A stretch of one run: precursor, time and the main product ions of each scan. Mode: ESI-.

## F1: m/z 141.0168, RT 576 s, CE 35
mz,intensity
59.014,100

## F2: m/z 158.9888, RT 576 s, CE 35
mz,intensity
59.014,100
60.017,3
61.018,6

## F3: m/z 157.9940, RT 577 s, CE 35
mz,intensity
59.014,100
60.017,28

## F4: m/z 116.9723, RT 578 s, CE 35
mz,intensity
59.013,100
73.029,41
99.925,44

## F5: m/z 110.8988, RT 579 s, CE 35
mz,intensity
57.477,100
58.654,88
63.064,89

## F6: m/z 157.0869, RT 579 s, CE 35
mz,intensity
59.014,100

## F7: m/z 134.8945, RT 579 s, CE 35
mz,intensity
59.013,43
76.951,24
107.036,29
134.894,100

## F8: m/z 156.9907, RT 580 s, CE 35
mz,intensity
59.014,100

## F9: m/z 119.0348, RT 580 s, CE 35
mz,intensity
59.014,100

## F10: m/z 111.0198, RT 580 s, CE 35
mz,intensity
51.430,48
52.780,51
58.242,73
58.276,55
71.003,54
78.158,51
98.432,52
103.750,49
111.019,100

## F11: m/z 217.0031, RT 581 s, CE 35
mz,intensity
59.014,100
62.593,8
66.736,8
77.716,8
135.034,8
136.250,8
137.253,8
138.368,8
174.992,27

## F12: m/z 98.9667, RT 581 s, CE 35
mz,intensity
51.760,23
58.733,25
59.013,61
60.993,100
82.148,28
84.164,25
85.047,22
89.529,24
93.621,25

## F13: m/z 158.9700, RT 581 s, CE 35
mz,intensity
59.014,100
60.017,4
61.018,5

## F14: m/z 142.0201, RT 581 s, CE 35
mz,intensity
50.662,5
57.678,5
59.014,100
60.017,19
61.825,4
66.137,5
71.488,4
107.031,5
112.562,5

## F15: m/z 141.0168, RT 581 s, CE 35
mz,intensity
59.014,100

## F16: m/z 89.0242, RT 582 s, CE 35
mz,intensity
50.722,49
68.527,42
69.189,46
78.527,45
89.024,100

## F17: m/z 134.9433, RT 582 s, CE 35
mz,intensity
59.013,100
66.004,59
99.925,88
100.015,56
105.999,50
129.930,55

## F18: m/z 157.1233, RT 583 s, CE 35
mz,intensity
59.014,100

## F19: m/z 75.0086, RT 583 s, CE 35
mz,intensity
54.839,56
58.107,67
65.167,61
70.892,51
70.973,55
75.008,100

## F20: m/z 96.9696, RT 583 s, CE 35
mz,intensity
53.580,8
57.798,6
58.328,6
59.185,6
60.993,65
77.552,6
78.959,100
96.969,7

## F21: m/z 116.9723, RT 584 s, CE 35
mz,intensity
51.362,28
59.013,100
89.171,29
99.925,80
110.961,29

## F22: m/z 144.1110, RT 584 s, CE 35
mz,intensity
52.943,29
61.988,100
83.910,29
141.949,32
144.111,59

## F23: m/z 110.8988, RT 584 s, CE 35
mz,intensity
56.056,100
96.066,97
101.059,93

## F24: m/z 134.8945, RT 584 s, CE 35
mz,intensity
59.013,52
95.926,23
134.894,100

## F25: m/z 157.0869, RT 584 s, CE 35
mz,intensity
59.014,100

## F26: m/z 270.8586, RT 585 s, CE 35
mz,intensity
59.013,100
62.067,58
131.934,48
153.894,52
167.995,48
232.077,57
259.154,57

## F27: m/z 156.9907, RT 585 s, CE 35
mz,intensity
59.014,100

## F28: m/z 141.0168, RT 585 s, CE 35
mz,intensity
59.014,100

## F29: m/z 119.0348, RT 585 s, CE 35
mz,intensity
59.014,100

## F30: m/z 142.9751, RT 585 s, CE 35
mz,intensity
59.014,100
60.017,3
80.916,5
93.093,3
134.034,3

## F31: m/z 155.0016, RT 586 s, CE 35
mz,intensity
59.014,100

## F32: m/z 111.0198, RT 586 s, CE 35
mz,intensity
56.022,26
62.004,27
106.867,26
111.019,100

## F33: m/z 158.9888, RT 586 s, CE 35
mz,intensity
59.014,100
60.017,4
60.993,2
61.018,5

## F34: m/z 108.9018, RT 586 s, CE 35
mz,intensity
54.671,79
56.073,93
68.563,100
68.696,84
69.130,90
93.719,82

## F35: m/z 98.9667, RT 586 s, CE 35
mz,intensity
56.878,20
59.013,49
60.993,100
66.329,17
67.838,19
70.372,18
71.309,16
92.831,19

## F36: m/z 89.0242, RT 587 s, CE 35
mz,intensity
51.793,62
52.034,53
61.734,54
65.372,57
72.306,54
89.024,100

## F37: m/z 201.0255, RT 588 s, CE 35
mz,intensity
59.013,100
67.092,18
74.083,23
113.970,20
160.878,22

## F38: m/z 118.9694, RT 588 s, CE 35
mz,intensity
59.014,100

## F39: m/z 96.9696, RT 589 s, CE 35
mz,intensity
59.474,5
60.993,76
67.765,5
78.959,100
79.777,5
86.456,6

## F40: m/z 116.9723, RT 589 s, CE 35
mz,intensity
59.014,100
59.035,22
75.008,29
99.925,21

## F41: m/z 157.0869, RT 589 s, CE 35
mz,intensity
59.014,100

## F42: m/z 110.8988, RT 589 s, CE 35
mz,intensity
52.641,95
58.058,86
59.244,83
88.716,100
91.764,90

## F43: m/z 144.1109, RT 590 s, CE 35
mz,intensity
61.988,100
109.004,46
144.111,59

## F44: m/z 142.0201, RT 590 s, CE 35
mz,intensity
59.014,100
60.017,22
66.931,5
77.026,5

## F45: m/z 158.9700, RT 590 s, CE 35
mz,intensity
59.014,100
60.017,4
61.018,5

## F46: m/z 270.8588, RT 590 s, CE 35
mz,intensity
54.947,66
59.013,100
87.085,63
118.990,62
141.136,78
149.956,75
149.979,77
149.998,88

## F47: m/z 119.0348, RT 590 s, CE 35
mz,intensity
59.014,100

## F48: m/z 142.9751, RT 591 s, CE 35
mz,intensity
58.935,3
59.014,100
63.089,2
80.916,8

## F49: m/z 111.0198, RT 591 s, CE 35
mz,intensity
54.901,21
80.000,24
87.037,22
92.050,23
111.019,100

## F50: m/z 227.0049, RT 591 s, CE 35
mz,intensity
59.014,100
148.973,9
166.983,22
203.969,5

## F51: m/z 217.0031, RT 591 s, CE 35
mz,intensity
59.014,100
59.910,11
157.160,10
174.992,33

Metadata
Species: Vibrio cholerae
MS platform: Thermo Fusion Orbitrap
Strain: N16961 background
Method: hilic neg
Material: bacterial cells
Sample: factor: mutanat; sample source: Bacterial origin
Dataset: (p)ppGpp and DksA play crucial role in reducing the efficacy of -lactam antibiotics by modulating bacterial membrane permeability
